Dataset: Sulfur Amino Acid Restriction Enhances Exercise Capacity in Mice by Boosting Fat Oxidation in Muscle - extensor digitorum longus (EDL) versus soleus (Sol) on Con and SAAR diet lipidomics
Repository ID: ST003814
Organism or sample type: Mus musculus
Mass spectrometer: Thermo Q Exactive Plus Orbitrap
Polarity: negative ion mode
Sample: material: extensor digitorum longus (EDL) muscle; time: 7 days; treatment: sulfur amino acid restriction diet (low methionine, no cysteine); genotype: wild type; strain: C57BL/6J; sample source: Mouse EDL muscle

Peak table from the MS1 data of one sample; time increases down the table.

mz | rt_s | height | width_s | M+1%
511.254 | 465 | 1.5e5 | 6 | -
671.395 | 465 | 1.4e5 | 6 | -
487.321 | 465 | 1.2e5 | 22 | -
475.320 | 465 | 1.2e5 | 24 | -
627.370 | 467 | 8.8e5 | 8 | 47
285.244 | 467 | 7.6e5 | 26 | 21
478.016 | 467 | 5.9e5 | 8 | -
611.434 | 467 | 5.8e5 | 7 | 64
371.139 | 467 | 5.8e5 | 10 | -
832.513 | 467 | 4.9e5 | 8 | 46
425.258 | 467 | 4.7e5 | 21 | -
649.352 | 467 | 4.4e5 | 8 | -
256.236 | 467 | 4.3e5 | 29 | -
508.045 | 467 | 3.4e5 | 12 | -
513.310 | 467 | 3.3e5 | 17 | -
527.395 | 467 | 3.0e5 | 43 | -
350.233 | 467 | 3.0e5 | 7 | -
621.320 | 467 | 2.8e5 | 10 | -
437.327 | 467 | 2.8e5 | 46 | -
443.338 | 467 | 2.6e5 | 47 | -
409.168 | 467 | 2.4e5 | 7 | -
225.103 | 467 | 1.9e5 | 10 | -
557.336 | 467 | 1.8e5 | 14 | -
314.006 | 467 | 1.8e5 | 7 | -
500.367 | 467 | 1.5e5 | 7 | -
565.374 | 467 | 1.4e5 | 18 | -
510.043 | 467 | 1.3e5 | 10 | -
585.343 | 468 | 1.1e6 | 8 | 34
385.296 | 468 | 1.0e6 | 25 | 32
379.248 | 468 | 7.7e5 | 81 | -
303.197 | 468 | 7.2e5 | 24 | 23
379.285 | 468 | 5.6e5 | 19 | 25
371.317 | 468 | 4.0e5 | 15 | -
458.348 | 468 | 3.7e5 | 10 | -
506.048 | 468 | 3.6e5 | 12 | -
659.396 | 468 | 3.1e5 | 7 | -
633.415 | 468 | 2.5e5 | 7 | -
537.379 | 468 | 2.4e5 | 29 | -
567.296 | 468 | 2.3e5 | 14 | -
322.239 | 468 | 2.3e5 | 7 | -
